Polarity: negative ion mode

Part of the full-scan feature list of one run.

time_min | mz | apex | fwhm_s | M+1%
15.75 | 384.703 | 1.1e1 | 5 | -
15.76 | 277.782 | 1.1e1 | 6 | -
15.77 | 174.864 | 2.1e1 | 7 | -
15.77 | 167.865 | 1.4e1 | 5 | -
15.77 | 370.796 | 1.2e1 | 4 | -
15.79 | 406.271 | 2.7e1 | 5 | -
15.79 | 356.169 | 2.2e1 | 5 | -
15.79 | 283.796 | 1.8e1 | 3 | -
15.79 | 208.842 | 1.0e1 | 5 | -
15.80 | 682.571 | 1.5e1 | 5 | -
15.80 | 123.908 | 9.9e0 | 7 | -
15.80 | 316.910 | 1.2e1 | 5 | -
15.81 | 136.893 | 3.9e1 | 4 | -
15.81 | 645.527 | 3.5e1 | 3 | -
15.81 | 276.789 | 2.1e1 | 6 | -
15.81 | 183.861 | 1.6e1 | 3 | -
15.81 | 467.323 | 1.3e1 | 3 | -
15.82 | 613.398 | 2.9e1 | 5 | -
15.83 | 198.865 | 1.9e1 | 6 | -
15.83 | 308.760 | 1.8e1 | 7 | -
15.83 | 176.862 | 1.4e1 | 4 | -
15.84 | 409.277 | 2.9e1 | 3 | -
15.84 | 174.867 | 2.8e1 | 5 | -
15.85 | 274.797 | 2.8e1 | 6 | -
15.86 | 485.285 | 2.9e1 | 5 | -
15.86 | 446.162 | 1.5e1 | 3 | -
15.86 | 167.869 | 1.2e1 | 4 | -
15.86 | 471.339 | 1.1e1 | 6 | -
15.86 | 300.781 | 1.1e1 | 4 | -
15.86 | 311.163 | 9.3e0 | 5 | -
15.86 | 787.513 | 2.9e1 | 6 | -
15.86 | 374.716 | 1.7e1 | 7 | -
15.86 | 790.480 | 8.1e0 | 4 | -
15.87 | 136.895 | 3.8e1 | 9 | -
15.88 | 184.865 | 3.2e1 | 18 | -
15.88 | 683.509 | 2.7e1 | 5 | -
15.88 | 925.264 | 2.6e1 | 6 | -
15.88 | 272.797 | 2.2e1 | 4 | -
15.89 | 851.512 | 2.3e1 | 5 | -
15.89 | 145.928 | 1.0e1 | 5 | -
15.90 | 234.823 | 3.4e1 | 9 | -
15.90 | 693.541 | 3.2e1 | 15 | -
15.90 | 805.524 | 2.8e1 | 4 | -
15.91 | 713.188 | 2.5e1 | 8 | -
15.91 | 926.245 | 2.1e1 | 4 | -
15.92 | 299.775 | 2.1e1 | 3 | -
15.92 | 208.828 | 1.7e1 | 8 | -
15.92 | 694.550 | 1.4e1 | 4 | -
15.93 | 383.706 | 2.4e1 | 9 | -
15.93 | 283.791 | 1.9e1 | 5 | -
15.94 | 114.939 | 3.6e1 | 4 | -
15.94 | 118.927 | 3.1e1 | 4 | -
15.94 | 376.736 | 8.6e0 | 4 | -
15.95 | 210.822 | 1.6e1 | 5 | -
15.95 | 169.878 | 1.5e1 | 13 | -
15.95 | 318.789 | 9.1e0 | 5 | -
15.96 | 355.161 | 1.8e1 | 3 | -
15.96 | 183.860 | 1.7e1 | 8 | -
15.96 | 202.863 | 1.6e1 | 4 | -
15.96 | 505.189 | 1.4e1 | 4 | -
15.97 | 114.935 | 2.6e1 | 8 | -
15.97 | 136.892 | 3.0e1 | 5 | -
15.97 | 102.936 | 2.6e1 | 21 | -
15.97 | 465.327 | 1.5e1 | 4 | -
15.97 | 278.785 | 1.3e1 | 3 | -
15.97 | 482.338 | 1.1e1 | 5 | -
15.98 | 144.925 | 4.5e1 | 33 | -
15.98 | 216.851 | 4.2e1 | 5 | -
15.98 | 174.870 | 2.1e1 | 4 | -
15.98 | 283.784 | 2.0e1 | 3 | -
15.98 | 481.336 | 1.3e1 | 6 | -
15.98 | 267.789 | 1.1e1 | 5 | -
15.98 | 300.774 | 1.0e1 | 4 | -
15.98 | 341.732 | 9.1e0 | 6 | -
15.99 | 646.536 | 2.8e1 | 11 | -
15.99 | 263.169 | 2.2e1 | 6 | -
15.99 | 925.238 | 2.0e1 | 4 | -
16.00 | 693.539 | 3.8e1 | 3 | -
16.00 | 499.365 | 2.7e1 | 4 | -
16.00 | 835.540 | 2.5e1 | 4 | -
16.00 | 185.865 | 1.2e1 | 7 | -
16.00 | 671.562 | 7.1e0 | 4 | -
16.01 | 263.165 | 2.3e1 | 5 | -
16.01 | 222.850 | 1.5e1 | 4 | -
16.01 | 682.536 | 1.4e1 | 5 | -
16.02 | 714.198 | 1.8e1 | 3 | -
16.02 | 299.787 | 1.7e1 | 4 | -
16.02 | 109.937 | 9.1e0 | 4 | -
16.02 | 709.542 | 1.2e1 | 5 | -
16.03 | 656.528 | 2.0e1 | 4 | -
16.03 | 236.822 | 1.7e1 | 4 | -
16.03 | 789.550 | 1.0e1 | 3 | -
16.03 | 120.903 | 5.1e0 | 7 | -
16.04 | 645.534 | 4.7e1 | 5 | -
16.04 | 293.181 | 3.6e1 | 19 | -
16.04 | 409.277 | 3.3e1 | 4 | -
16.04 | 214.861 | 6.1e0 | 3 | -
16.06 | 926.231 | 1.4e1 | 6 | -
16.07 | 276.789 | 1.2e1 | 3 | -
16.07 | 265.150 | 5.1e0 | 2 | -
16.08 | 693.547 | 4.2e1 | 7 | -
16.08 | 485.293 | 3.3e1 | 4 | -
16.08 | 735.547 | 1.1e1 | 5 | -
16.08 | 197.856 | 2.8e1 | 4 | -
16.08 | 102.938 | 2.1e1 | 8 | -
16.09 | 646.548 | 3.0e1 | 4 | -
16.09 | 685.526 | 2.1e1 | 10 | -
16.09 | 183.856 | 1.4e1 | 5 | -
16.10 | 599.389 | 1.0e1 | 5 | -
16.10 | 189.859 | 8.1e0 | 3 | -
16.11 | 424.392 | 1.8e1 | 4 | -
16.11 | 407.267 | 1.7e1 | 6 | -
16.12 | 136.896 | 3.8e1 | 8 | -
16.12 | 406.276 | 2.9e1 | 16 | -
16.12 | 572.442 | 2.7e1 | 3 | -
16.12 | 141.927 | 1.2e1 | 5 | -
16.12 | 499.346 | 8.2e0 | 4 | -
16.13 | 714.192 | 1.9e1 | 4 | -
16.13 | 184.863 | 4.1e1 | 4 | -
16.13 | 135.901 | 1.2e1 | 4 | -
16.14 | 114.938 | 2.7e1 | 5 | -
16.15 | 682.511 | 1.4e1 | 5 | -
16.16 | 367.719 | 1.3e1 | 5 | -
16.16 | 174.870 | 1.2e1 | 3 | -
16.16 | 433.336 | 8.6e0 | 5 | -
16.17 | 383.713 | 1.7e1 | 11 | -
16.18 | 135.897 | 1.8e1 | 3 | -
16.18 | 274.794 | 1.5e1 | 6 | -
16.18 | 202.857 | 2.0e1 | 8 | -
16.18 | 714.199 | 1.5e1 | 8 | -
16.18 | 217.859 | 1.2e1 | 3 | -
16.19 | 234.822 | 4.8e1 | 19 | -
16.19 | 118.932 | 2.1e1 | 6 | -
16.19 | 132.905 | 1.2e1 | 4 | -
16.19 | 789.219 | 1.1e1 | 7 | -
16.20 | 925.238 | 2.4e1 | 8 | -
16.20 | 183.861 | 1.6e1 | 5 | -
16.21 | 819.528 | 2.5e1 | 3 | -
16.21 | 627.434 | 1.4e1 | 3 | -
16.21 | 751.524 | 1.1e1 | 4 | -
16.22 | 114.934 | 2.0e1 | 5 | -
16.22 | 142.941 | 1.0e1 | 4 | -
16.23 | 234.827 | 3.9e1 | 5 | -
16.23 | 136.896 | 3.6e1 | 3 | -
16.23 | 123.902 | 1.0e1 | 6 | -
16.24 | 132.869 | 7.1e0 | 9 | -
16.24 | 263.166 | 2.4e1 | 8 | -
16.24 | 647.551 | 2.0e1 | 5 | -
16.25 | 235.821 | 1.4e1 | 6 | -
16.25 | 190.859 | 8.3e0 | 6 | -
16.26 | 681.518 | 2.9e1 | 9 | -
16.26 | 274.786 | 1.8e1 | 5 | -
16.26 | 468.332 | 1.0e1 | 4 | -
16.27 | 693.551 | 4.6e1 | 4 | -
16.27 | 739.418 | 1.1e1 | 6 | -
16.28 | 293.185 | 3.8e1 | 6 | -
16.28 | 184.867 | 3.6e1 | 11 | -
16.28 | 308.753 | 1.1e1 | 3 | -
16.28 | 723.558 | 9.1e0 | 4 | -
16.28 | 109.939 | 7.1e0 | 3 | -
16.29 | 406.271 | 2.7e1 | 6 | -
16.29 | 197.859 | 1.6e1 | 5 | -
16.29 | 265.154 | 1.2e1 | 5 | -
16.29 | 232.835 | 7.8e0 | 3 | -
16.29 | 150.890 | 6.1e0 | 5 | -
16.29 | 705.503 | 1.7e1 | 5 | -
16.30 | 118.929 | 1.7e1 | 10 | -
16.31 | 174.973 | 1.1e1 | 10 | -
16.32 | 741.434 | 4.4e1 | 5 | 39
16.32 | 102.933 | 1.8e1 | 5 | -
16.32 | 118.902 | 1.6e1 | 3 | -
16.32 | 185.867 | 1.4e1 | 4 | -
16.32 | 785.481 | 8.1e0 | 4 | -
16.32 | 237.831 | 5.5e0 | 5 | -
16.33 | 783.467 | 1.4e1 | 4 | -
16.33 | 695.448 | 1.3e1 | 4 | -
16.35 | 653.271 | 1.8e1 | 5 | -
16.35 | 495.348 | 2.5e1 | 5 | -
16.36 | 451.333 | 2.4e1 | 9 | -
16.37 | 926.232 | 1.6e1 | 3 | -
16.37 | 714.194 | 1.3e1 | 7 | -
16.37 | 283.784 | 1.1e1 | 3 | -
16.37 | 272.794 | 7.1e0 | 4 | -
16.38 | 198.864 | 2.1e1 | 10 | -
16.38 | 481.428 | 1.5e1 | 4 | -
16.38 | 299.782 | 1.3e1 | 2 | -
16.39 | 953.562 | 3.5e1 | 3 | -
16.40 | 509.348 | 1.2e1 | 7 | -
16.40 | 383.706 | 1.0e1 | 4 | -
16.40 | 132.870 | 9.1e0 | 2 | -
16.40 | 182.990 | 1.3e1 | 13 | -
16.40 | 407.285 | 1.2e1 | 4 | -
16.40 | 437.360 | 1.2e1 | 5 | -
16.40 | 220.832 | 1.0e1 | 5 | -
16.40 | 789.220 | 8.3e0 | 6 | -
16.41 | 234.822 | 4.3e1 | 5 | -
16.41 | 953.541 | 3.6e1 | 2 | -
16.41 | 125.933 | 2.9e1 | 7 | -
16.41 | 743.429 | 6.1e0 | 3 | -
16.43 | 197.857 | 1.4e1 | 6 | -
16.43 | 162.847 | 8.1e0 | 6 | -
16.44 | 574.432 | 2.5e1 | 6 | -
16.44 | 425.343 | 2.2e1 | 5 | -
16.44 | 390.910 | 1.1e1 | 5 | -
16.44 | 747.476 | 1.1e1 | 5 | -
16.44 | 339.204 | 9.1e0 | 4 | -
16.45 | 293.184 | 3.6e1 | 5 | -
16.45 | 218.824 | 2.4e1 | 8 | -
16.45 | 453.332 | 1.1e1 | 5 | -
16.45 | 208.831 | 7.8e0 | 6 | -
16.45 | 523.391 | 5.8e0 | 5 | -
16.46 | 123.908 | 8.1e0 | 6 | -
16.46 | 441.267 | 5.6e0 | 3 | -
16.47 | 613.466 | 3.8e1 | 7 | -
16.47 | 758.430 | 1.6e1 | 4 | -
16.47 | 132.867 | 1.1e1 | 4 | -
16.47 | 174.969 | 8.1e0 | 3 | -
16.48 | 711.503 | 4.6e1 | 7 | -
16.48 | 465.339 | 2.6e1 | 5 | -
16.48 | 712.529 | 1.2e1 | 5 | -
16.50 | 183.861 | 1.1e1 | 4 | -
16.51 | 709.526 | 1.7e1 | 4 | -
16.51 | 407.273 | 1.2e1 | 5 | -
16.51 | 750.508 | 1.0e1 | 3 | -
16.51 | 138.022 | 5.5e0 | 7 | -
16.51 | 144.924 | 3.7e1 | 5 | -
16.51 | 713.184 | 2.6e1 | 12 | -
16.51 | 145.925 | 9.1e0 | 5 | -
16.52 | 325.189 | 2.9e1 | 9 | -
16.52 | 218.827 | 2.6e1 | 4 | -
16.52 | 614.476 | 2.1e1 | 7 | -
16.52 | 694.551 | 2.1e1 | 19 | -
16.52 | 263.168 | 1.7e1 | 7 | -
16.52 | 118.902 | 1.0e1 | 9 | -
16.52 | 374.718 | 4.1e0 | 3 | -
16.53 | 481.324 | 2.0e1 | 3 | -
16.53 | 235.823 | 1.3e1 | 4 | -
16.53 | 220.835 | 1.0e1 | 4 | -
16.54 | 121.001 | 1.7e1 | 3 | -
16.55 | 184.868 | 2.6e1 | 14 | -
16.55 | 120.995 | 1.8e1 | 7 | -
16.55 | 714.188 | 1.5e1 | 9 | -
16.55 | 123.905 | 1.2e1 | 7 | -
16.56 | 681.527 | 3.9e1 | 3 | -
16.56 | 669.496 | 2.8e1 | 4 | -
16.57 | 646.542 | 4.8e1 | 10 | -
16.57 | 573.437 | 3.2e1 | 5 | -
16.57 | 182.994 | 1.3e1 | 5 | -
16.57 | 118.929 | 1.3e1 | 6 | -
16.57 | 125.931 | 2.0e1 | 19 | -
16.57 | 712.521 | 1.6e1 | 3 | -
16.58 | 553.253 | 1.0e1 | 4 | -
16.58 | 781.503 | 7.1e0 | 5 | -
16.59 | 727.510 | 1.0e1 | 5 | -
16.59 | 721.549 | 6.1e0 | 4 | -
16.60 | 454.333 | 2.0e1 | 3 | -
16.60 | 763.562 | 1.0e1 | 5 | -
16.60 | 739.427 | 7.7e0 | 4 | -
16.61 | 685.514 | 2.3e1 | 6 | -
16.61 | 519.312 | 4.1e0 | 3 | -
16.62 | 485.288 | 2.2e1 | 4 | -
16.62 | 495.331 | 3.7e1 | 3 | -
16.62 | 234.821 | 3.3e1 | 8 | -
16.62 | 714.180 | 1.5e1 | 4 | -
16.62 | 118.902 | 1.2e1 | 3 | -
16.63 | 925.249 | 2.4e1 | 6 | -
16.63 | 235.821 | 1.3e1 | 6 | -
16.63 | 145.919 | 5.1e0 | 6 | -
16.64 | 263.168 | 2.5e1 | 6 | -
16.64 | 714.475 | 1.3e1 | 3 | -
16.64 | 183.858 | 8.1e0 | 10 | -
16.64 | 137.891 | 4.6e0 | 4 | -
16.65 | 325.185 | 2.3e1 | 5 | -
16.65 | 198.858 | 2.1e1 | 5 | -
16.65 | 695.551 | 1.8e1 | 5 | -
16.66 | 708.508 | 1.2e1 | 5 | -
16.66 | 123.905 | 1.1e1 | 5 | -
16.67 | 481.330 | 1.9e1 | 4 | -
16.67 | 220.824 | 1.5e1 | 5 | -
16.68 | 713.192 | 2.7e1 | 5 | -
16.68 | 737.586 | 1.4e1 | 6 | -
16.68 | 198.867 | 2.1e1 | 12 | -
16.69 | 670.498 | 1.2e1 | 3 | -
16.69 | 425.109 | 9.1e0 | 10 | -
16.69 | 174.978 | 8.6e0 | 7 | -
16.69 | 1002.301 | 6.1e0 | 3 | -
16.70 | 694.539 | 2.2e1 | 9 | -
16.70 | 745.453 | 9.1e0 | 4 | -
16.71 | 202.862 | 1.4e1 | 3 | -
16.71 | 564.465 | 7.1e0 | 4 | -
16.72 | 145.926 | 1.3e1 | 9 | -
16.73 | 201.861 | 3.5e1 | 16 | -
16.73 | 218.830 | 2.7e1 | 6 | -
16.73 | 293.182 | 1.6e1 | 3 | -
16.74 | 629.450 | 6.7e0 | 4 | -
16.75 | 482.338 | 1.1e1 | 5 | -
16.76 | 234.822 | 3.3e1 | 11 | -
16.76 | 696.547 | 1.2e1 | 9 | -
16.77 | 713.191 | 3.1e1 | 4 | -
16.78 | 222.839 | 1.2e1 | 3 | -
16.78 | 235.822 | 1.1e1 | 5 | -
16.78 | 150.888 | 8.1e0 | 5 | -
16.79 | 916.611 | 2.7e1 | 2 | -
16.79 | 457.317 | 1.0e1 | 7 | -
16.79 | 747.460 | 1.0e1 | 4 | -
16.80 | 682.519 | 2.0e1 | 3 | -
16.80 | 751.525 | 7.9e0 | 5 | -
16.81 | 694.537 | 2.6e1 | 2 | -
16.81 | 695.531 | 2.2e1 | 5 | -
16.81 | 218.826 | 2.1e1 | 9 | -
16.81 | 708.527 | 1.6e1 | 5 | -
16.81 | 719.573 | 1.6e1 | 3 | -
16.82 | 698.516 | 2.2e1 | 7 | -
16.83 | 527.399 | 1.6e1 | 4 | -
16.84 | 697.521 | 4.3e1 | 7 | -
16.84 | 667.518 | 1.4e1 | 5 | -
16.85 | 465.344 | 4.3e1 | 8 | 38
16.85 | 406.283 | 3.2e1 | 5 | -
16.85 | 265.155 | 9.1e0 | 5 | -
16.86 | 669.509 | 2.2e1 | 5 | -
16.86 | 114.936 | 1.5e1 | 10 | -
16.86 | 459.318 | 1.1e1 | 5 | -
16.86 | 390.917 | 9.1e0 | 3 | -
16.86 | 755.462 | 7.6e0 | 6 | -
16.87 | 135.895 | 2.3e1 | 6 | -
16.87 | 383.189 | 1.7e1 | 5 | -
16.87 | 182.996 | 1.5e1 | 4 | -
16.87 | 727.474 | 1.1e1 | 5 | -
16.87 | 571.385 | 6.6e0 | 4 | -
16.88 | 113.929 | 4.4e1 | 10 | -
16.89 | 220.827 | 1.4e1 | 5 | -
16.89 | 479.338 | 1.3e1 | 3 | -
16.89 | 668.539 | 9.1e0 | 4 | -
16.89 | 1119.869 | 6.1e0 | 4 | -
16.90 | 713.189 | 2.7e1 | 5 | -
16.90 | 655.471 | 1.7e1 | 3 | -
16.90 | 667.510 | 1.7e1 | 6 | -
16.90 | 747.432 | 1.2e1 | 4 | -
16.90 | 216.869 | 1.1e1 | 4 | -
16.90 | 132.992 | 8.4e0 | 2 | -
16.90 | 926.230 | 1.8e1 | 3 | -
16.90 | 789.551 | 1.4e1 | 5 | -
16.90 | 737.586 | 1.3e1 | 4 | -
16.90 | 235.817 | 9.4e0 | 5 | -
16.90 | 725.516 | 8.1e0 | 4 | -
16.90 | 917.639 | 6.1e0 | 5 | -
16.91 | 681.527 | 4.2e1 | 7 | -
16.91 | 325.188 | 2.2e1 | 8 | -
16.91 | 482.343 | 1.2e1 | 3 | -
16.92 | 647.528 | 2.9e1 | 4 | -
16.92 | 714.180 | 1.4e1 | 7 | -
16.93 | 390.912 | 1.1e1 | 5 | -
16.93 | 178.845 | 7.1e0 | 4 | -
16.94 | 925.238 | 2.7e1 | 5 | -
16.94 | 118.930 | 1.1e1 | 11 | -
16.94 | 145.926 | 8.9e0 | 10 | -
16.95 | 577.451 | 2.1e1 | 6 | -
16.95 | 198.861 | 1.9e1 | 4 | -
16.95 | 734.560 | 7.1e0 | 4 | -
16.95 | 234.824 | 3.1e1 | 3 | -
16.95 | 684.517 | 2.4e1 | 6 | -
16.95 | 599.381 | 1.9e1 | 6 | -
16.96 | 132.866 | 1.3e1 | 6 | -
16.99 | 784.475 | 2.7e1 | 3 | -
16.99 | 639.382 | 2.6e1 | 3 | -
16.99 | 1353.018 | 9.1e0 | 3 | -
16.99 | 816.610 | 9.1e0 | 5 | -
16.99 | 202.859 | 8.1e0 | 4 | -
16.99 | 109.937 | 5.1e0 | 6 | -
17.00 | 612.429 | 1.4e1 | 5 | -
17.00 | 453.319 | 1.2e1 | 5 | -
17.00 | 888.641 | 5.1e0 | 3 | -
17.01 | 926.252 | 1.8e1 | 4 | -
17.01 | 293.178 | 1.7e1 | 5 | -
17.02 | 925.228 | 3.3e1 | 16 | -
17.02 | 182.988 | 2.1e1 | 16 | -
17.02 | 783.501 | 7.9e0 | 5 | -
17.02 | 126.937 | 6.1e0 | 5 | -
17.03 | 572.443 | 3.3e1 | 4 | -
17.03 | 685.512 | 2.1e1 | 10 | -
17.03 | 132.871 | 2.0e1 | 4 | -
17.03 | 497.339 | 1.5e1 | 5 | -
17.03 | 395.254 | 1.3e1 | 6 | -
17.03 | 1354.986 | 5.1e0 | 4 | -
17.04 | 696.548 | 2.0e1 | 7 | -
17.05 | 218.828 | 4.3e1 | 9 | -
17.05 | 407.265 | 1.7e1 | 3 | -
17.05 | 751.493 | 8.2e0 | 4 | -
17.06 | 452.415 | 3.4e1 | 4 | -
17.06 | 263.167 | 2.2e1 | 10 | -
17.06 | 132.927 | 1.6e1 | 3 | -
17.06 | 763.568 | 1.3e1 | 4 | -
17.06 | 174.967 | 1.1e1 | 4 | -
17.06 | 118.929 | 1.0e1 | 8 | -
17.06 | 132.900 | 1.0e1 | 6 | -
17.06 | 125.930 | 2.4e1 | 10 | -
17.06 | 901.670 | 1.2e1 | 7 | -
17.06 | 411.385 | 6.1e0 | 6 | -
17.07 | 682.521 | 3.2e1 | 8 | -
17.07 | 485.288 | 3.2e1 | 6 | -
